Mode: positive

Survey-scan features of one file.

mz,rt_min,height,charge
188.023,0.56,2.1e4,-
145.049,0.56,1.5e4,-
144.101,0.56,6.2e3,-
393.001,0.56,4.8e3,-
338.101,0.56,4.0e3,-
180.542,0.56,4.0e3,-
191.979,0.56,3.7e3,-
346.996,0.57,1.3e4,-
302.969,0.57,6.9e3,-
183.006,0.57,3.7e3,-
167.510,0.57,3.5e3,-
377.025,0.57,3.5e3,-
134.116,0.57,7.6e3,-
135.028,0.57,4.6e3,-
158.506,0.57,4.2e3,-
96.044,0.58,1.1e4,-
368.020,0.58,4.0e3,-
80.049,0.58,4.0e3,-
709.092,0.59,3.2e3,1
265.023,0.59,2.6e4,1
471.051,0.59,1.0e4,-
290.079,0.59,9.7e3,-
331.070,0.59,6.7e3,-
324.042,0.59,6.4e3,-
789.035,0.59,5.1e3,1
428.036,0.59,4.2e3,-
283.034,0.59,3.4e3,-
173.522,0.60,2.7e4,2
444.009,0.60,2.2e4,1
328.534,0.60,1.7e4,-
291.066,0.60,1.5e4,1
300.007,0.60,9.5e3,-
691.065,0.60,8.2e3,1
675.097,0.60,6.7e3,-
466.097,0.60,6.6e3,1
241.153,0.60,6.5e3,-
362.011,0.60,6.1e3,-
260.512,0.60,5.5e3,-
245.058,0.60,4.9e3,-
182.527,0.60,4.9e3,-
637.137,0.60,4.4e3,1
433.028,0.60,3.8e3,2
518.553,0.60,3.6e3,2
498.043,0.60,3.5e3,-
346.542,0.60,3.5e3,-
193.003,0.60,1.9e4,-
272.967,0.60,1.7e4,-
237.989,0.60,1.3e4,-
120.019,0.60,9.9e3,-
236.970,0.60,7.4e3,-
320.545,0.60,6.4e3,1
260.516,0.60,5.2e3,-
216.020,0.60,3.3e3,-
205.020,0.61,1.7e4,-
357.036,0.61,1.3e4,1
670.072,0.61,1.2e4,1
374.025,0.61,1.1e4,-
408.996,0.61,9.7e3,-
295.063,0.61,8.1e3,-
117.518,0.61,7.9e3,-
156.020,0.61,7.8e3,2
108.514,0.61,5.8e3,-
94.039,0.61,5.3e3,-
239.006,0.61,5.2e3,-
207.020,0.61,3.3e3,-
499.028,0.61,1.2e4,-
332.074,0.62,1.1e4,1
226.958,0.63,7.2e3,-
453.021,0.63,5.6e3,-
347.025,0.63,1.5e4,-
226.961,0.63,7.3e3,-
362.991,0.63,7.0e3,-
229.155,0.64,1.5e4,-
404.015,0.64,1.4e4,1
213.015,0.64,1.0e4,-
422.027,0.64,7.9e3,-
390.985,0.64,5.5e3,-
298.045,0.64,4.9e3,-
460.963,0.64,4.7e3,-
380.998,0.64,3.8e3,-
229.152,0.64,1.5e4,-
422.023,0.64,7.6e3,-
258.946,0.64,5.5e3,-
204.996,0.64,5.5e3,-
258.943,0.65,6.0e3,-
282.119,0.67,2.1e4,-
405.208,0.67,9.6e3,-
238.529,0.67,5.5e3,-
150.077,0.68,6.7e3,-
130.049,0.68,2.1e4,-
267.039,0.68,3.3e3,-
236.992,0.69,2.3e4,-
154.042,0.69,1.5e4,-
202.518,0.69,1.2e4,1
269.529,0.69,8.9e3,-
232.013,0.69,6.0e3,-
258.031,0.69,5.4e3,-
288.962,0.69,4.7e3,-
278.024,0.69,3.7e3,-
125.516,0.69,3.6e3,-
386.023,0.69,3.5e3,1
206.038,0.69,3.3e3,-
84.044,0.69,3.2e3,-
290.134,0.70,2.1e4,1
223.029,0.70,1.6e4,2
370.050,0.70,7.5e3,1
273.038,0.70,3.8e3,-
193.513,0.70,3.8e3,-
167.996,0.70,3.5e3,-
427.049,0.70,3.2e3,1
250.093,0.70,1.6e4,1
241.153,0.71,2.2e4,-
613.158,0.71,7.5e3,1
211.522,0.71,5.8e3,-
128.951,0.73,1.8e4,-
139.986,0.73,4.7e3,-
255.010,0.73,3.3e3,-
227.066,0.74,6.5e3,-
218.980,0.74,4.6e3,-
281.086,0.75,7.0e3,-
345.030,0.75,4.7e3,-
236.070,0.75,1.7e4,-
165.045,0.75,5.1e3,-
185.558,0.75,3.3e3,-
182.985,0.76,3.4e3,-
203.035,0.77,5.4e3,-
112.006,0.77,4.6e3,-
386.041,0.77,3.4e3,-
255.942,0.77,4.2e3,-
118.122,0.80,5.7e3,-
218.977,0.80,4.3e3,-
206.046,0.81,3.4e3,-
249.052,0.81,7.6e3,-
213.511,0.82,3.7e3,-
347.034,0.82,9.8e3,-
291.987,0.82,5.7e3,-
277.032,0.82,4.4e3,-
247.041,0.82,3.4e3,-
402.010,0.83,6.2e3,-
386.045,0.83,5.7e3,-
181.025,0.83,5.2e3,-
309.998,0.83,4.0e3,-
313.051,0.83,1.7e4,1
196.986,0.83,7.9e3,-
135.029,0.83,6.1e3,-
323.541,0.83,6.1e3,-
388.067,0.83,3.8e3,-
231.026,0.83,3.6e3,-
250.961,0.83,3.5e3,-
399.002,0.83,3.4e3,-
364.064,0.84,2.1e4,-
269.160,0.84,1.1e4,1
210.018,0.84,9.1e3,-
203.007,0.84,8.2e3,-
344.999,0.84,3.3e3,-
171.534,0.84,2.7e4,2
264.051,0.84,1.6e4,2
346.020,0.84,1.1e4,-
347.038,0.84,9.8e3,-
405.058,0.84,7.7e3,2
180.539,0.84,5.7e3,-
573.097,0.84,5.5e3,1
424.102,0.84,3.6e3,1
162.528,0.85,2.0e4,2
192.007,0.85,9.3e3,-
380.995,0.85,9.2e3,1
323.546,0.85,6.4e3,-
412.981,0.85,4.7e3,-
495.032,0.85,4.3e3,-
401.049,0.85,5.8e3,-
133.049,0.85,3.5e3,-
251.081,0.85,3.3e3,-
283.024,0.86,9.3e3,-
464.095,0.86,8.6e3,-
118.064,0.86,8.2e3,-
301.073,0.86,3.4e3,-
91.054,0.87,2.5e4,1
266.033,0.87,2.2e4,-
121.064,0.87,7.6e3,-
317.997,0.87,6.1e3,-
241.156,0.88,9.0e3,-
170.011,0.89,3.3e3,-
230.184,0.90,1.9e4,1
360.021,0.91,9.6e3,1
189.007,0.92,1.3e4,-
344.057,0.92,1.0e4,-
189.521,0.92,6.4e3,-
180.517,0.92,6.0e3,-
173.028,0.92,3.6e3,-
272.956,0.92,3.3e3,-
322.076,0.92,1.0e4,-
304.066,0.92,4.0e3,-
132.101,0.93,2.2e4,-
86.096,0.93,2.1e4,-
216.053,0.93,2.0e4,-
279.092,0.93,8.0e3,-
300.004,0.93,3.3e3,-
236.999,0.93,3.5e3,-
218.977,0.95,3.7e3,-
257.975,0.96,4.4e3,-
